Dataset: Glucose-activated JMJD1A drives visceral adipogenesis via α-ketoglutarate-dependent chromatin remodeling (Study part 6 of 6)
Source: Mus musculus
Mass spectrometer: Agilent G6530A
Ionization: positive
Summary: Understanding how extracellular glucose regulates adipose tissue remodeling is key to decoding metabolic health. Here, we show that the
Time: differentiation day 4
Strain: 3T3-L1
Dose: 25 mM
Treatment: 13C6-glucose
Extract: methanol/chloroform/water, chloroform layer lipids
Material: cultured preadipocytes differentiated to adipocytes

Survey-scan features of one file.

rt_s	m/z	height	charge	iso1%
583	793.612	8.0e2	-	-
583	102.128	3.0e2	-	-
583	109.070	2.7e2	-	-
585	133.090	3.0e2	-	-
585	773.605	6.3e2	-	-
585	1422.047	4.7e2	1	97
585	365.361	3.3e2	-	-
585	775.618	2.9e2	-	-
586	699.533	6.1e2	-	-
586	758.949	3.5e2	-	-
586	280.163	3.0e2	-	-
586	241.213	2.6e2	-	-
587	731.579	9.5e2	-	-
587	1523.134	8.3e2	1	88
587	759.945	5.0e2	-	-
587	1456.090	4.4e2	-	-
587	174.126	4.1e2	-	-
587	760.809	3.5e2	-	-
587	127.079	3.4e2	-	-
587	185.115	3.2e2	-	-
587	697.531	7.0e2	-	-
587	1527.146	4.0e2	1	69
588	111.091	3.6e2	-	-
588	774.606	3.4e2	-	-
588	448.288	2.7e2	-	-
589	698.531	7.5e2	-	-
589	438.502	6.4e2	1	36
589	1380.001	5.7e2	1	102
589	1564.124	4.9e2	1	85
589	188.130	3.0e2	-	-
589	311.317	2.7e2	-	-
589	225.133	3.2e2	-	-
589	1457.094	2.5e2	1	106
590	119.086	4.6e2	-	-
590	439.377	3.9e2	-	-
591	366.369	5.2e2	-	-
591	414.303	4.6e2	-	-
591	150.027	2.9e2	-	-
591	794.577	7.2e2	1	50
591	111.092	3.8e2	-	-
591	1472.071	2.6e2	1	99
591	111.116	2.6e2	-	-
591	207.157	2.5e2	-	-
592	549.488	3.8e2	-	-
593	252.190	6.1e2	-	-
593	528.461	4.8e2	1	37
593	396.352	2.8e2	-	-
593	730.552	1.1e3	1	61
593	819.620	4.3e2	-	-
593	280.159	3.2e2	-	-
593	174.130	2.6e2	-	-
593	207.163	2.5e2	-	-
594	365.357	4.0e2	-	-
594	255.232	3.2e2	-	-
595	694.536	7.0e2	-	-
595	660.492	6.5e2	1	46
595	745.569	4.8e2	-	-
595	842.590	3.8e2	-	-
595	1507.115	3.3e2	-	-
595	491.453	2.7e2	-	-
595	660.498	7.2e2	-	-
595	703.571	5.1e2	-	-
595	269.214	4.3e2	-	-
595	1406.016	3.5e2	1	85
595	209.202	2.8e2	-	-
595	1514.117	2.6e2	1	106
596	1474.078	8.1e2	-	-
596	818.619	7.5e2	-	-
596	372.256	5.6e2	-	-
596	1528.124	4.9e2	-	-
596	1476.090	4.3e2	1	67
596	387.273	4.0e2	-	-
596	401.290	3.0e2	-	-
596	185.119	2.8e2	-	-
596	139.119	2.6e2	-	-
597	780.604	9.8e2	1	43
597	1478.094	5.4e2	-	-
597	1498.092	3.8e2	-	-
597	261.149	2.9e2	-	-
597	575.501	5.7e2	1	48
597	835.592	5.0e2	1	60
597	142.121	3.9e2	-	-
598	1475.080	6.7e2	-	-
598	742.576	4.1e2	-	-
598	694.547	3.3e2	-	-
598	778.555	3.0e2	-	-
598	311.313	2.9e2	-	-
599	791.585	1.1e3	-	-
599	1529.128	3.6e2	-	-
599	493.423	3.3e2	-	-
599	163.133	2.7e2	-	-
599	1432.030	1.0e3	1	94
599	155.072	2.8e2	-	-
599	283.262	2.6e2	-	-
600	725.553	7.3e2	-	-
600	1480.056	4.0e2	1	93
600	815.601	2.6e2	-	-
601	1499.133	7.3e2	1	116
601	1511.126	4.1e2	1	55
601	1554.130	4.1e2	1	124
